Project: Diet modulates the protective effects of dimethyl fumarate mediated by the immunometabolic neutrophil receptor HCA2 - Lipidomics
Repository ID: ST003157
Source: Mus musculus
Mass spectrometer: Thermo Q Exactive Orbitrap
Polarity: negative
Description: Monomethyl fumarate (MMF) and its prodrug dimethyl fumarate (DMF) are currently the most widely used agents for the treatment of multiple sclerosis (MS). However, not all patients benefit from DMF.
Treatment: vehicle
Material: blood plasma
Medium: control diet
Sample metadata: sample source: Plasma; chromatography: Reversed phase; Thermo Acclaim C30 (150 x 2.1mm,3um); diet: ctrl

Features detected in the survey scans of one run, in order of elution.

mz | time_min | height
1126.281 | 4.38 | 4.1e4
464.316 | 4.41 | 7.6e5
463.290 | 4.41 | 2.6e5
981.134 | 4.41 | 1.9e5
485.070 | 4.41 | 6.4e4
998.124 | 4.41 | 6.0e4
532.304 | 4.41 | 5.7e4
313.079 | 4.41 | 4.9e4
781.192 | 4.41 | 4.2e4
626.407 | 4.41 | 3.7e4
1045.677 | 4.43 | 7.1e4
524.338 | 4.43 | 6.3e4
651.343 | 4.43 | 5.7e4
727.137 | 4.43 | 4.3e4
754.156 | 4.43 | 3.9e4
494.328 | 4.47 | 8.3e4
466.333 | 4.50 | 3.9e5
776.519 | 4.50 | 8.3e4
722.466 | 4.50 | 5.0e4
565.450 | 4.50 | 4.7e4
511.349 | 4.53 | 4.9e4
501.317 | 4.56 | 4.7e5
452.281 | 4.58 | 6.7e4
670.450 | 4.58 | 6.2e4
591.466 | 4.60 | 3.8e5
423.329 | 4.60 | 1.4e5
613.448 | 4.60 | 1.1e5
477.306 | 4.66 | 6.5e5
545.294 | 4.66 | 6.5e4
485.339 | 4.66 | 5.7e4
703.508 | 4.66 | 5.0e4
531.278 | 4.66 | 4.7e4
463.290 | 4.68 | 3.8e5
588.900 | 4.68 | 3.3e5
967.574 | 4.68 | 2.5e5
1027.664 | 4.68 | 2.3e5
323.221 | 4.68 | 2.2e5
315.042 | 4.68 | 1.9e5
656.888 | 4.68 | 1.6e5
533.457 | 4.68 | 1.5e5
665.359 | 4.68 | 1.5e5
602.915 | 4.68 | 1.4e5
994.594 | 4.68 | 1.4e5
1165.689 | 4.68 | 1.1e5
929.583 | 4.68 | 1.1e5
737.421 | 4.68 | 9.5e4
799.135 | 4.68 | 9.5e4
731.148 | 4.68 | 9.1e4
670.903 | 4.68 | 8.8e4
669.432 | 4.68 | 8.6e4
687.340 | 4.68 | 8.6e4
457.084 | 4.68 | 8.2e4
977.604 | 4.68 | 8.0e4
873.396 | 4.68 | 7.7e4
340.212 | 4.68 | 7.6e4
459.197 | 4.68 | 7.6e4
378.154 | 4.68 | 7.2e4
867.124 | 4.68 | 7.1e4
475.329 | 4.68 | 6.6e4
527.184 | 4.68 | 6.6e4
1077.360 | 4.68 | 6.5e4
696.464 | 4.68 | 6.5e4
724.876 | 4.68 | 6.4e4
385.192 | 4.68 | 6.4e4
663.160 | 4.68 | 6.2e4
578.871 | 4.68 | 5.3e4
478.295 | 4.68 | 5.2e4
615.947 | 4.68 | 5.2e4
514.895 | 4.68 | 5.0e4
709.435 | 4.68 | 5.0e4
751.923 | 4.68 | 4.5e4
582.883 | 4.68 | 4.5e4
409.312 | 4.68 | 4.3e4
1010.378 | 4.68 | 4.3e4
595.172 | 4.68 | 4.2e4
646.859 | 4.68 | 3.9e4
672.862 | 4.68 | 3.9e4
942.390 | 4.68 | 3.8e4
355.159 | 4.74 | 5.2e5
520.912 | 4.74 | 3.6e5
361.164 | 4.74 | 2.6e5
293.177 | 4.74 | 2.6e5
594.398 | 4.74 | 2.0e5
666.419 | 4.74 | 1.8e5
255.234 | 4.74 | 1.5e5
534.927 | 4.74 | 1.4e5
452.924 | 4.74 | 1.3e5
931.597 | 4.74 | 9.2e4
344.999 | 4.74 | 8.5e4
311.169 | 4.74 | 8.3e4
515.331 | 4.74 | 7.8e4
547.959 | 4.74 | 6.9e4
536.886 | 4.74 | 5.7e4
656.399 | 4.74 | 5.5e4
604.874 | 4.74 | 5.3e4
300.006 | 4.74 | 5.2e4
466.940 | 4.74 | 5.1e4
683.935 | 4.74 | 5.0e4
510.883 | 4.74 | 5.0e4
871.577 | 4.74 | 4.5e4
